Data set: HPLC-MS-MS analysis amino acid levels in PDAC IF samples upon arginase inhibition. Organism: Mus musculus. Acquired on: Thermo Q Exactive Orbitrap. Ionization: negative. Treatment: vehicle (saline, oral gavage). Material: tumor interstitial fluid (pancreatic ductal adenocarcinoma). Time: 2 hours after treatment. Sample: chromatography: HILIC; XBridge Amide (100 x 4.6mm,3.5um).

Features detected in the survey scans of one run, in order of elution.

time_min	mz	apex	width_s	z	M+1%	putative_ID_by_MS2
8.06	245.0432	2.3e6	10	1	6
8.06	61.9883	1.7e6	29	-	-
8.08	125.0179	1.5e6	6	1	7
8.13	215.0329	6.6e7	13	1	7
8.13	179.0563	4.6e7	12	1	6
8.13	239.0773	1.1e7	12	1	8
8.13	119.0350	9.5e6	17	1	4
8.13	191.0199	5.2e6	22	1	6
8.13	131.0351	2.9e6	12	1	5
8.13	87.0091	2.0e6	22	1	3
8.13	269.0878	1.8e6	12	1	10
8.13	367.1057	1.4e6	12	1	14
8.13	149.0456	1.1e6	25	1	6
8.13	242.0518	1.1e6	16	1	7
8.13	165.0406	1.1e6	20	1	5
8.13	225.0616	1.0e6	12	1	7
8.13	228.0812	9.1e5	9	1	6
8.15	167.0212	2.3e7	9	1	5
8.15	101.0243	7.8e6	12	1	3
8.15	113.0245	5.9e6	13	1	4
8.15	143.0351	4.4e6	13	1	6
8.15	71.0139	4.3e6	13	1	3
8.15	85.0299	2.0e6	7	-	-
8.15	182.0321	1.2e6	9	-	-
8.20	161.0457	1.1e7	13	1	6
8.23	129.0194	1.6e7	9	1	5
8.23	85.0299	3.8e6	6	1	4
8.23	61.9883	1.7e6	14	-	-
8.28	145.0507	7.6e5	16	1	5
8.30	89.0247	4.5e7	17	-	-
8.32	115.0038	3.1e6	7	1	3
8.32	180.0879	1.4e6	14	1	6
8.32	99.0087	9.9e5	6	-	-
8.35	88.0407	5.2e6	6	1	8
8.35	73.0296	4.1e6	6	-	-
8.35	155.0019	2.4e6	72	-	-
8.37	195.0511	1.6e7	29	1	6
8.37	103.0037	1.3e6	14	1	2
8.40	108.0125	1.3e6	9	-	-
8.44	117.0194	1.2e8	13	1	5
8.44	73.0296	9.1e6	7	1	3
8.44	99.0087	2.0e6	10	1	4
8.44	112.0517	1.1e6	66	-	-
8.47	73.0296	9.1e6	4	1	3
8.47	130.0512	2.9e6	14	1	5	C5H8NO3-
8.47	220.1191	9.5e5	14	1	10
8.49	92.0477	4.8e6	10	-	-
8.51	88.0407	3.8e7	13	1	3
8.51	130.0622	1.3e7	12	1	4
8.54	147.0300	1.6e7	9	1	5
8.54	174.0409	6.7e6	9	1	5
8.56	89.0247	3.4e7	9	1	0
8.56	112.0517	1.7e6	22	1	5
8.59	74.0249	2.7e6	7	-	-
8.61	118.0510	3.0e7	10	1	3
8.61	123.0615	2.4e7	10	1	0
8.63	173.0092	1.8e6	4	-	-
8.66	165.0194	8.0e5	27	1	8
8.68	316.1170	1.6e7	13	1	10
8.68	242.0799	3.5e6	11	1	6
8.68	61.0180	2.1e6	79	-	-
8.71	292.0724	1.2e6	13	1	8
8.71	306.0767	1.0e6	16	1	13
8.71	283.2643	7.9e5	272	1	20
8.73	124.0075	9.3e5	7	-	-
8.75	173.0092	1.5e7	11	1	6
8.75	129.0195	9.5e6	11	1	5
8.75	127.0514	1.3e6	4	1	2
8.78	74.0249	1.3e7	13	1	2
8.78	403.1493	2.2e6	9	1	17
8.78	85.0299	2.2e6	11	1	4
8.78	111.0088	1.1e6	11	1	5
8.80	146.0459	1.1e8	10	1	7	C5H9NO4 [M-H]-
8.80	128.0355	2.3e7	14	1	3
8.80	74.0249	1.3e7	16	1	2
8.80	152.0597	9.8e6	11	-	-
8.80	134.0177	4.9e6	10	-	-
8.80	77.0287	2.2e6	17	-	-
8.80	102.0560	2.1e6	10	1	3
8.83	133.0143	1.2e8	11	1	5
8.83	115.0037	6.2e6	11	1	4
8.85	60.0171	3.3e6	24	-	-
8.85	65.0145	2.5e6	82	-	-
8.87	145.0620	3.5e7	13	1	5
8.87	89.0247	2.9e7	6	-	-
8.87	127.0515	4.4e6	13	1	4
8.87	71.0139	8.7e5	12	-	-
8.87	133.0091	8.6e5	13	-	-
8.90	112.0517	1.4e6	252	-	-
8.92	89.0247	3.2e7	10	-	-
8.95	132.0304	2.8e7	10	1	4	C4H7NO4 [M-H]-
8.95	214.0487	1.0e7	13	1	5
8.95	137.0407	6.0e6	10	-	-
8.95	160.0616	1.9e6	10	1	5
8.97	108.0424	8.4e6	10	-	-
8.97	104.0353	7.3e6	6	1	4
8.97	124.0074	1.0e6	6	-	-
8.99	154.0624	1.1e7	9	1	6	C6H8N3O2-
8.99	131.0463	5.5e6	10	1	4
9.02	179.1053	2.3e7	12	1	1
